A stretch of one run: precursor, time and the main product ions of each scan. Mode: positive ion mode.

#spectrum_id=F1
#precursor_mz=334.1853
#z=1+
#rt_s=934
Ion m/z, abundance
317.181, 1000
316.213, 828
171.136, 352
149.033, 310
113.068, 302
123.137, 287
101.016, 264
169.134, 247
99.094, 240
215.088, 202
115.156, 199
109.105, 197
157.060, 191
111.097, 175
288.164, 173
299.218, 169
167.164, 164
274.137, 155

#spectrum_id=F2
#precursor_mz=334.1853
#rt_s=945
Ion m/z, abundance
317.268, 1000
316.264, 791
171.146, 253
97.104, 247
169.166, 216
215.270, 176
113.141, 167
299.181, 164
149.029, 157
167.168, 139
288.228, 125
109.107, 118
157.071, 117
257.215, 117
155.031, 95
187.164, 91
123.120, 90
99.136, 88

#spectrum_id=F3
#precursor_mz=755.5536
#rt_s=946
Ion m/z, abundance
184.073, 1000
570.546, 720
185.077, 127
272.296, 30
755.545, 28
359.328, 21
225.221, 21
346.334, 20

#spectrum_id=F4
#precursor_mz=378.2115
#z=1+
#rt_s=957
Ion m/z, abundance
360.241, 1000
361.317, 667
99.051, 537
97.087, 393
157.147, 357
248.206, 310
115.129, 299
113.130, 262
318.294, 210
155.078, 204
123.162, 193
141.171, 184
111.133, 170
85.108, 154
342.346, 150
231.148, 135
343.205, 126
109.060, 120

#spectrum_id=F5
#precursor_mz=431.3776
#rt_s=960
Ion m/z, abundance
165.086, 1000
166.088, 638
412.398, 329
402.374, 323
413.389, 265
167.084, 253
205.133, 214
206.124, 192
403.380, 187
163.158, 122
220.148, 106
164.162, 103
219.119, 95
207.104, 94
311.320, 92
191.106, 84
192.088, 72
177.126, 59

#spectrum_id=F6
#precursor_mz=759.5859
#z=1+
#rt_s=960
Ion m/z, abundance
741.503, 1000
700.526, 809
504.181, 667
699.557, 644
503.046, 496
729.759, 487
701.607, 483
629.472, 481
742.560, 461
618.839, 438
619.567, 373
430.151, 308
184.069, 258
683.476, 234
282.050, 210
571.423, 184
281.059, 174
613.400, 163

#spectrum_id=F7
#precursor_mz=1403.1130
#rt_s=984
Ion m/z, abundance
701.631, 1000
884.775, 688
702.617, 330
885.728, 280
884.148, 84
715.655, 49
683.621, 24

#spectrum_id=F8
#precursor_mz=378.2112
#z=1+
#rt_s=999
Ion m/z, abundance
360.300, 1000
361.322, 791
99.071, 597
157.121, 591
318.147, 427
115.064, 420
97.073, 367
248.212, 348
101.118, 328
113.055, 321
111.153, 291
123.058, 240
343.203, 214
359.229, 197
141.169, 186
95.113, 159
137.088, 120
153.065, 119

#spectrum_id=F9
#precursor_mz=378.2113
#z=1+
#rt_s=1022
Ion m/z, abundance
360.113, 1000
361.159, 712
99.032, 378
97.121, 368
123.107, 271
113.105, 266
157.124, 250
141.127, 220
111.151, 203
101.093, 187
343.079, 187
142.184, 174
231.076, 173
85.117, 146
248.182, 130
155.165, 125
318.269, 118
109.137, 112

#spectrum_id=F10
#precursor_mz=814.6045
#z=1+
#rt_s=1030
Ion m/z, abundance
631.468, 1000
146.982, 330
184.073, 240
609.487, 169
755.460, 157
629.539, 44
513.236, 34
342.309, 29
341.303, 25

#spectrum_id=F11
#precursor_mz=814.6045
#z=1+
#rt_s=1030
Ion m/z, abundance
755.521, 1000
756.643, 354
629.634, 285
631.530, 89
628.667, 49
627.638, 38

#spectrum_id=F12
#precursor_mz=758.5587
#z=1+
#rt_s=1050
Ion m/z, abundance
184.086, 1000
185.059, 212
186.054, 64
699.621, 31

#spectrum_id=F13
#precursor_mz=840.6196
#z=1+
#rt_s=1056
Ion m/z, abundance
782.670, 1000
781.682, 263
655.664, 136
657.547, 76
502.422, 54
822.792, 43
500.313, 41
780.742, 40
804.805, 37
805.714, 30
478.462, 29
654.682, 24
823.677, 20

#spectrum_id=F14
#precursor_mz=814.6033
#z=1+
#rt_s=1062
Ion m/z, abundance
756.621, 1000
629.598, 944
673.682, 338
628.636, 168
627.578, 108
502.301, 102
755.566, 89
673.067, 79
674.563, 67
796.533, 52
544.268, 41
754.364, 40
779.643, 37
782.491, 33
503.398, 32
504.402, 27
797.439, 26
784.881, 21

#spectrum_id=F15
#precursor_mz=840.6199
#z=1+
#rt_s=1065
Ion m/z, abundance
782.590, 1000
781.493, 229
780.637, 56
502.318, 52
655.738, 47
808.768, 44
796.921, 37
819.717, 26
823.899, 26
790.800, 25
795.560, 23
657.651, 22
620.856, 20
654.810, 20

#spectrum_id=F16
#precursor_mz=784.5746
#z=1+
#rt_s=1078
Ion m/z, abundance
184.032, 1000
185.033, 172
724.487, 162
725.490, 141
186.034, 23

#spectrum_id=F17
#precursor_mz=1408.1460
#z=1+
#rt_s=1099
Ion m/z, abundance
704.600, 1000
703.726, 891
887.734, 733
886.899, 640
705.530, 208
888.652, 192
886.152, 54
718.653, 41
717.679, 40
686.635, 27
685.622, 27

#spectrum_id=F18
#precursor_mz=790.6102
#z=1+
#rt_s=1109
Ion m/z, abundance
732.660, 1000
184.060, 290
649.607, 250
731.780, 41
730.597, 39
610.641, 24

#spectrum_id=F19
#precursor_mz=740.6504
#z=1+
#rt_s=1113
Ion m/z, abundance
184.056, 1000
185.018, 217
722.689, 139
710.844, 115
186.039, 79
599.527, 41
721.740, 24

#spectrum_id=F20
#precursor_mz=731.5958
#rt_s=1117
Ion m/z, abundance
184.073, 1000
185.077, 262
186.077, 103
125.000, 23

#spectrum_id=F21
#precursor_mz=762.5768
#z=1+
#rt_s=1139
Ion m/z, abundance
184.072, 1000
185.042, 492
186.075, 482
187.085, 105

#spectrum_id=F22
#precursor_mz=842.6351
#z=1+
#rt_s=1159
Ion m/z, abundance
659.500, 1000
184.073, 401
146.981, 382
637.520, 224
783.488, 106
513.236, 52
293.028, 33
403.792, 29
381.735, 28
710.863, 28
803.303, 26
346.296, 26
115.078, 26
205.043, 26
350.325, 25
483.285, 24

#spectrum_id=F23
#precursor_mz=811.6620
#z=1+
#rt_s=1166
Ion m/z, abundance
184.087, 1000
185.024, 171
186.063, 60

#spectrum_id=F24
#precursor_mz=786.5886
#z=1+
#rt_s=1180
Ion m/z, abundance
184.049, 1000
185.053, 172
186.070, 29

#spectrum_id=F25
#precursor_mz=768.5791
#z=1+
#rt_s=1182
Ion m/z, abundance
184.074, 1000
185.072, 180
527.434, 74
526.421, 40
186.113, 31
709.557, 27
528.437, 22

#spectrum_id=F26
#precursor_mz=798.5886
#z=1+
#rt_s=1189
Ion m/z, abundance
184.038, 1000
185.044, 169
738.572, 50
754.582, 41
739.633, 33
186.048, 30

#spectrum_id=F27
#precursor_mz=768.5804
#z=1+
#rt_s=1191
Ion m/z, abundance
184.057, 1000
185.061, 174
709.565, 118
527.365, 66
186.035, 41
526.436, 29
528.343, 22
585.628, 21

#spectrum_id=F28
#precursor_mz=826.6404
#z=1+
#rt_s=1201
Ion m/z, abundance
767.685, 1000
768.751, 460
809.543, 160
184.168, 151
808.714, 145
794.640, 144
766.481, 140
464.469, 133
703.072, 106
462.448, 105
643.575, 72
641.763, 66
797.415, 65
681.675, 63
463.522, 50
514.322, 49
314.837, 47
545.459, 47

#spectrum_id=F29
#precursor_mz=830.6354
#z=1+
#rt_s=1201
Ion m/z, abundance
647.561, 1000
184.073, 549
771.555, 255
146.981, 232
646.552, 126
647.430, 123
625.511, 51
185.078, 37
248.038, 32
656.328, 32
816.502, 30
757.770, 29
380.055, 28
158.153, 25
698.310, 25
275.922, 23

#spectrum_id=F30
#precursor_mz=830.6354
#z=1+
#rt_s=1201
Ion m/z, abundance
771.599, 1000
772.636, 147
647.469, 102
794.605, 65
770.763, 60
790.705, 43
791.815, 22
812.717, 20

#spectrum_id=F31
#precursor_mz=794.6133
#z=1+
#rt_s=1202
Ion m/z, abundance
735.548, 1000
184.065, 731
611.540, 154
734.839, 79
736.481, 59
794.606, 59

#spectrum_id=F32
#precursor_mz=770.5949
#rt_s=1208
Ion m/z, abundance
184.057, 1000
185.037, 213
186.032, 46

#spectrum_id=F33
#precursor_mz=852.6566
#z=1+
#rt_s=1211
Ion m/z, abundance
735.678, 1000
793.642, 847
794.692, 457
792.654, 320
734.753, 192
478.513, 177
834.855, 143
711.856, 111
490.449, 106
536.400, 102
283.241, 77
669.725, 76
833.684, 75
820.791, 72
803.313, 67
791.914, 67
489.413, 60
818.730, 60

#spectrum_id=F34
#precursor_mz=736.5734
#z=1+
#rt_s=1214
Ion m/z, abundance
184.073, 1000
185.077, 248
186.077, 105
125.000, 30

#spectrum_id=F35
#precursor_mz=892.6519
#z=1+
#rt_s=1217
Ion m/z, abundance
834.657, 1000
761.635, 328
760.703, 63
833.648, 61
874.861, 40
832.665, 24
490.469, 23

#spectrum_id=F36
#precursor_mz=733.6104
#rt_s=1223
Ion m/z, abundance
184.073, 1000
185.077, 241
186.078, 111
125.000, 24

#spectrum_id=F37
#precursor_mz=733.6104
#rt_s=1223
Ion m/z, abundance
184.073, 1000
185.065, 285
715.693, 147
186.025, 110

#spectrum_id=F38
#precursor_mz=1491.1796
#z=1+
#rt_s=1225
Ion m/z, abundance
943.720, 1000
760.660, 703
731.658, 505
774.701, 87
745.676, 29

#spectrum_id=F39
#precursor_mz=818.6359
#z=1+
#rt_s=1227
Ion m/z, abundance
760.618, 1000
184.106, 161
759.649, 139
690.236, 40
677.622, 38
761.377, 38
800.705, 29
478.359, 22
578.353, 20

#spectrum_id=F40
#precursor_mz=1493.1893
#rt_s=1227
Ion m/z, abundance
944.810, 1000
761.685, 571
945.784, 529
732.706, 458
760.682, 393
943.782, 391
762.667, 323
731.673, 290
733.699, 284
775.767, 83
774.737, 46
776.860, 42
746.790, 32
1434.359, 24
745.796, 24

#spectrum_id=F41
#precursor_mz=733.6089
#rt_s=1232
Ion m/z, abundance
184.078, 1000
185.028, 324
715.589, 184
186.041, 98
609.579, 23

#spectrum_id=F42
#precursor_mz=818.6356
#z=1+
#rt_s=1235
Ion m/z, abundance
760.674, 1000
184.055, 151
633.739, 131
759.585, 123
677.309, 45
552.492, 38
761.316, 37

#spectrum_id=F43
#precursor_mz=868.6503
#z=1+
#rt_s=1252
Ion m/z, abundance
502.328, 1000
506.359, 467
808.568, 345
266.064, 270
584.319, 254
603.536, 232
749.500, 120
184.071, 98
306.098, 92
625.501, 81
342.095, 77
465.856, 74
395.041, 73
239.028, 70
350.177, 68
497.258, 67
374.394, 60

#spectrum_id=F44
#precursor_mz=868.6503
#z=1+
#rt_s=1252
Ion m/z, abundance
502.327, 1000
808.663, 852
810.651, 648
584.353, 400
506.452, 391
809.697, 292
683.602, 130
603.661, 63
266.102, 61
588.506, 57
850.935, 41
503.054, 35
805.986, 33
504.552, 27
834.060, 24
749.800, 21
464.319, 21
825.954, 20

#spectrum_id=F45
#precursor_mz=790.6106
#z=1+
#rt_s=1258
Ion m/z, abundance
184.073, 1000
186.078, 417
185.077, 416
187.081, 75
125.000, 36

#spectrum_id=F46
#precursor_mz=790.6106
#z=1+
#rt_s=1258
Ion m/z, abundance
184.062, 1000
185.059, 411
186.033, 354
187.043, 89

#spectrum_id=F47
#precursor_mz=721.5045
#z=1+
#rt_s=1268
Ion m/z, abundance
184.038, 1000
597.647, 224
703.442, 188
661.467, 180
280.344, 157
704.384, 129
185.084, 129
663.519, 116
575.465, 108
186.136, 96
646.997, 77
596.904, 74
483.282, 73
376.199, 70
389.385, 69
591.242, 65
284.316, 65
675.336, 65

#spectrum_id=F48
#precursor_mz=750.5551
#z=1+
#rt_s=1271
Ion m/z, abundance
184.105, 1000
625.601, 675
626.623, 613
185.080, 182
390.325, 142
364.221, 121
392.312, 90
732.547, 74
387.325, 71
609.570, 53
663.581, 48
706.548, 44
186.127, 36
707.667, 34
651.719, 32
359.351, 29
603.672, 29

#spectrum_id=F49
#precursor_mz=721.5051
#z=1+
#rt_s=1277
Ion m/z, abundance
184.073, 1000
185.077, 286
186.078, 168
125.000, 28

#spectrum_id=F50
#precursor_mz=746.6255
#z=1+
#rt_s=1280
Ion m/z, abundance
184.055, 1000
605.569, 635
185.038, 178
604.633, 86
728.694, 83
603.584, 58
746.622, 44
505.409, 25
186.045, 24

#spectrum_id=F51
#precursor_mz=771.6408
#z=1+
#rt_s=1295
Ion m/z, abundance
184.071, 1000
711.646, 167
753.739, 120
712.647, 55
185.052, 25
710.662, 24

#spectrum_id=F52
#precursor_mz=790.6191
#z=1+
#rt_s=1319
Ion m/z, abundance
184.067, 1000
185.035, 166
747.493, 69

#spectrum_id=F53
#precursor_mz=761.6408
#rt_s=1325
Ion m/z, abundance
184.067, 1000
185.080, 280
743.889, 209
186.055, 111
743.088, 31

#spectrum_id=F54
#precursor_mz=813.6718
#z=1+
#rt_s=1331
Ion m/z, abundance
184.111, 1000
794.774, 211
185.042, 189
753.666, 103
795.769, 84
186.056, 25
754.724, 25

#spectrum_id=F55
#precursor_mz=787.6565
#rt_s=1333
Ion m/z, abundance
184.099, 1000
185.063, 267
769.840, 185
186.134, 74
768.875, 31

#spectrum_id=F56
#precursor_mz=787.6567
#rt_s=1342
Ion m/z, abundance
184.035, 1000
185.008, 200
769.689, 124
768.660, 93
186.115, 40

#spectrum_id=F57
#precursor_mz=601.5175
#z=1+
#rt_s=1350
Ion m/z, abundance
601.524, 1000
545.516, 137
527.500, 114
319.291, 85
339.313, 65
509.512, 49
263.274, 47
265.269, 47
583.539, 41
245.259, 26
337.284, 26
321.288, 17
503.468, 15
247.233, 13
489.423, 12
163.146, 11
135.098, 10
335.238, 9

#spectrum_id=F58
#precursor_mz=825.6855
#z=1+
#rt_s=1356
Ion m/z, abundance
184.062, 1000
766.610, 229
807.702, 177
765.648, 134
796.316, 73
795.489, 47
185.039, 43
642.672, 24

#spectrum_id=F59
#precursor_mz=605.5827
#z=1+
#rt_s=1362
Ion m/z, abundance
588.531, 1000
570.617, 573
299.290, 554
346.330, 429
569.842, 47
586.679, 33

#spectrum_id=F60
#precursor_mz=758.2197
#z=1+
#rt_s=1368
Ion m/z, abundance
184.073, 1000
281.051, 424
341.018, 316
299.061, 312
149.045, 263
415.036, 249
355.070, 222
359.028, 221
221.084, 218
225.043, 123
147.066, 75
344.976, 71
429.088, 71
239.095, 61
326.965, 54
285.010, 53
207.032, 40
475.003, 32

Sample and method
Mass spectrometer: LTQ Velos ETD
Run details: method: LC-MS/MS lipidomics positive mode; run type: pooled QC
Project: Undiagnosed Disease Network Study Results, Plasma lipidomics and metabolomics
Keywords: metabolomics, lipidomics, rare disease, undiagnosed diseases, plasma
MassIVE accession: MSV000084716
